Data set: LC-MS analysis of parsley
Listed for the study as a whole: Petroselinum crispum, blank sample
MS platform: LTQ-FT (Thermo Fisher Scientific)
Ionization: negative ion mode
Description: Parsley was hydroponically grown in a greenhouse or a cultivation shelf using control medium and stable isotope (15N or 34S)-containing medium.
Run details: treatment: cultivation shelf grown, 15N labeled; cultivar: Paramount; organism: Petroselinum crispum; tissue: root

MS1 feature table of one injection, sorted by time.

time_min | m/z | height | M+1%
12.24 | 1105.4900 | 2.1e4 | -
12.24 | 407.1402 | 1.7e4 | -
12.24 | 556.1354 | 1.7e4 | -
12.24 | 325.1530 | 1.3e4 | -
12.27 | 614.1734 | 3.5e4 | -
12.27 | 690.9427 | 2.8e4 | -
12.27 | 789.6434 | 2.3e4 | -
12.27 | 681.1527 | 2.2e4 | -
12.27 | 345.4773 | 2.1e4 | -
12.27 | 503.6753 | 2.0e4 | -
12.27 | 486.1076 | 1.9e4 | -
12.27 | 594.2121 | 1.8e4 | -
12.27 | 502.5086 | 1.8e4 | -
12.27 | 529.1306 | 1.2e4 | -
12.31 | 441.1012 | 6.9e4 | 16
12.31 | 279.0391 | 5.9e4 | -
12.31 | 347.1150 | 3.6e4 | -
12.31 | 357.1168 | 2.9e4 | -
12.31 | 461.1510 | 2.0e4 | -
12.31 | 513.1222 | 1.5e4 | -
12.31 | 563.2082 | 1.4e4 | -
12.31 | 363.1504 | 1.3e4 | -
12.34 | 421.1561 | 6.8e4 | -
12.34 | 311.1113 | 4.2e4 | -
12.34 | 237.0615 | 3.9e4 | -
12.34 | 239.0771 | 3.0e4 | -
12.34 | 412.1342 | 2.9e4 | -
12.34 | 552.7592 | 2.7e4 | -
12.34 | 447.1848 | 2.4e4 | -
12.34 | 441.0916 | 2.3e4 | -
12.34 | 689.1674 | 2.0e4 | -
12.34 | 357.1038 | 1.6e4 | -
12.34 | 527.0752 | 1.3e4 | -
12.37 | 433.1197 | 5.8e4 | -
12.37 | 228.0807 | 5.0e4 | 21
12.37 | 405.1246 | 3.9e4 | -
12.37 | 579.1777 | 3.8e4 | -
12.37 | 217.0486 | 3.7e4 | -
12.37 | 357.1299 | 3.5e4 | -
12.37 | 165.0400 | 3.0e4 | -
12.37 | 646.0681 | 2.8e4 | -
12.37 | 552.7411 | 1.8e4 | -
12.37 | 368.5078 | 1.8e4 | -
12.37 | 1107.0771 | 1.8e4 | -
12.37 | 425.1924 | 1.6e4 | -
12.39 | 677.1180 | 5.5e4 | -
12.39 | 859.2573 | 5.4e4 | 35
12.39 | 573.1796 | 4.9e4 | -
12.39 | 945.2718 | 4.6e4 | 56
12.39 | 343.1245 | 3.9e4 | -
12.39 | 1135.2835 | 3.2e4 | -
12.39 | 1343.9020 | 3.1e4 | -
12.39 | 966.1327 | 3.0e4 | -
12.39 | 995.3599 | 3.0e4 | -
12.39 | 614.1946 | 2.2e4 | -
12.39 | 539.1830 | 2.2e4 | -
12.39 | 255.0721 | 1.9e4 | -
12.39 | 520.9693 | 1.7e4 | -
12.42 | 1122.3750 | 4.5e4 | -
12.42 | 237.0618 | 4.0e4 | -
12.42 | 650.2277 | 3.9e4 | -
12.42 | 552.7503 | 3.1e4 | -
12.42 | 943.2562 | 2.4e4 | -
12.42 | 1129.4223 | 2.1e4 | -
12.42 | 745.5468 | 2.1e4 | -
12.42 | 345.4703 | 2.1e4 | -
12.42 | 417.1244 | 1.9e4 | -
12.42 | 650.2147 | 1.8e4 | -
12.42 | 1147.3601 | 1.7e4 | -
12.42 | 368.5010 | 1.6e4 | -
12.42 | 450.7899 | 1.6e4 | -
12.42 | 516.7292 | 1.5e4 | -
12.42 | 565.6103 | 1.3e4 | -
12.45 | 1043.3093 | 6.9e4 | -
12.45 | 734.2234 | 6.8e4 | 51
12.45 | 1124.1284 | 6.3e4 | -
12.45 | 748.6499 | 5.3e4 | -
12.45 | 673.2260 | 5.1e4 | -
12.45 | 1053.8325 | 4.8e4 | -
12.45 | 1137.3008 | 4.8e4 | -
12.45 | 563.8382 | 4.8e4 | -
12.45 | 675.7557 | 4.6e4 | -
12.45 | 971.3034 | 4.2e4 | 71
12.45 | 1354.0196 | 3.8e4 | -
12.45 | 743.2470 | 3.7e4 | -
12.45 | 269.0515 | 3.7e4 | -
12.45 | 479.8530 | 3.7e4 | -
12.45 | 643.1847 | 3.6e4 | -
12.45 | 480.4940 | 3.6e4 | -
12.45 | 1223.3881 | 3.5e4 | 75
12.45 | 671.9687 | 3.5e4 | -
12.45 | 581.1938 | 3.4e4 | -
12.45 | 633.1283 | 3.3e4 | -
12.45 | 1348.9412 | 3.3e4 | -
12.45 | 895.2722 | 3.2e4 | 98
12.45 | 1227.8797 | 3.1e4 | 149
12.45 | 615.1544 | 2.9e4 | -
12.45 | 891.7856 | 2.9e4 | 140
12.45 | 751.7783 | 2.9e4 | -
12.45 | 561.6375 | 2.8e4 | -
12.45 | 345.4811 | 2.8e4 | -
12.45 | 559.4536 | 2.7e4 | -
12.45 | 845.0858 | 2.7e4 | -
12.45 | 1105.5118 | 2.6e4 | -
12.45 | 519.5898 | 2.5e4 | -
12.45 | 431.1043 | 2.5e4 | -
12.45 | 520.2160 | 2.4e4 | -
12.45 | 502.5152 | 2.4e4 | -
12.45 | 520.3414 | 2.2e4 | -
12.45 | 517.3480 | 2.1e4 | -
12.45 | 1137.3715 | 2.0e4 | -
12.45 | 480.8151 | 2.0e4 | -
12.45 | 697.2034 | 1.9e4 | -
12.45 | 325.1599 | 1.8e4 | -
12.45 | 957.1350 | 1.6e4 | -
12.45 | 449.9442 | 1.6e4 | -
12.45 | 749.4298 | 1.6e4 | -
12.45 | 547.1518 | 1.6e4 | -
12.45 | 749.2116 | 1.5e4 | -
12.45 | 670.7167 | 1.5e4 | -
12.45 | 521.0946 | 1.3e4 | -
12.45 | 325.1630 | 1.3e4 | -
12.45 | 502.5277 | 1.2e4 | -
12.48 | 345.1039 | 6.8e4 | -
12.48 | 614.1826 | 4.4e4 | -
12.48 | 637.1959 | 4.4e4 | -
12.48 | 225.0613 | 4.4e4 | -
12.48 | 690.9533 | 3.8e4 | -
12.48 | 633.2016 | 3.5e4 | -
12.48 | 518.8404 | 3.5e4 | -
12.48 | 541.1359 | 3.2e4 | -
12.48 | 1381.8723 | 3.0e4 | -
12.48 | 975.2894 | 2.9e4 | 114
12.48 | 552.7660 | 2.9e4 | -
12.48 | 1053.2950 | 2.7e4 | -
12.48 | 789.6595 | 2.6e4 | -
12.48 | 1203.3876 | 2.5e4 | -
12.48 | 368.5127 | 2.3e4 | -
12.48 | 921.2652 | 2.0e4 | -
12.48 | 963.5448 | 1.7e4 | -
12.48 | 368.5194 | 1.5e4 | -
12.48 | 179.0557 | 1.5e4 | -
12.48 | 460.6388 | 1.5e4 | -
12.48 | 325.1568 | 1.4e4 | -
12.48 | 603.1269 | 1.1e4 | -
12.52 | 223.0453 | 6.6e4 | -
12.52 | 567.1403 | 5.6e4 | -
12.52 | 165.0400 | 5.6e4 | -
12.52 | 707.2385 | 4.9e4 | 36
12.52 | 1193.3637 | 4.6e4 | -
12.52 | 1155.2876 | 4.2e4 | -
12.52 | 165.0406 | 3.7e4 | -
12.52 | 1070.3304 | 3.2e4 | -
12.52 | 711.1842 | 2.9e4 | -
12.52 | 713.2360 | 2.6e4 | -
12.52 | 713.1993 | 2.5e4 | -
12.52 | 699.1654 | 1.8e4 | -
12.52 | 367.1012 | 1.7e4 | -
12.52 | 667.1941 | 1.3e4 | -
12.55 | 1187.3765 | 4.9e4 | 41
12.55 | 683.2044 | 4.2e4 | -
12.55 | 1215.3916 | 2.6e4 | -
12.55 | 651.1162 | 2.2e4 | -
12.55 | 567.1139 | 1.2e4 | -
12.58 | 771.1582 | 5.9e4 | 31
12.58 | 848.1653 | 2.8e4 | -
12.58 | 113.4327 | 2.6e4 | -
12.58 | 669.1926 | 1.8e4 | -
12.58 | 565.1392 | 1.7e4 | -
12.58 | 237.0619 | 1.5e4 | -
12.61 | 331.0882 | 4.0e4 | -
12.61 | 273.0595 | 3.8e4 | -
12.61 | 695.1058 | 3.0e4 | -
12.61 | 639.1991 | 2.8e4 | -
12.61 | 703.0876 | 1.6e4 | -
12.66 | 509.1726 | 6.8e4 | 20
12.66 | 1013.2372 | 2.5e4 | 27
12.66 | 771.0518 | 1.5e4 | -
12.66 | 671.1448 | 1.2e4 | -
12.70 | 339.0741 | 4.3e4 | -
12.70 | 509.0660 | 3.3e4 | -
12.70 | 353.0896 | 1.8e4 | -
12.70 | 441.1018 | 1.4e4 | -
12.70 | 441.0919 | 1.3e4 | -
12.70 | 333.1092 | 1.3e4 | -
12.74 | 355.1054 | 3.2e4 | -
12.74 | 551.1834 | 1.9e4 | -
12.74 | 811.2369 | 1.6e4 | 38
12.74 | 813.1695 | 1.2e4 | -
12.81 | 717.2072 | 5.8e4 | -
12.81 | 579.1783 | 5.8e4 | -
12.81 | 565.1626 | 5.3e4 | -
12.81 | 781.1871 | 3.2e4 | -
12.81 | 377.1068 | 1.9e4 | -
12.81 | 563.1471 | 1.6e4 | -
12.81 | 509.0915 | 1.5e4 | -
12.81 | 537.1671 | 1.3e4 | -
12.81 | 771.2406 | 1.3e4 | -
12.84 | 773.2201 | 6.4e4 | -
12.84 | 903.2688 | 6.4e4 | -
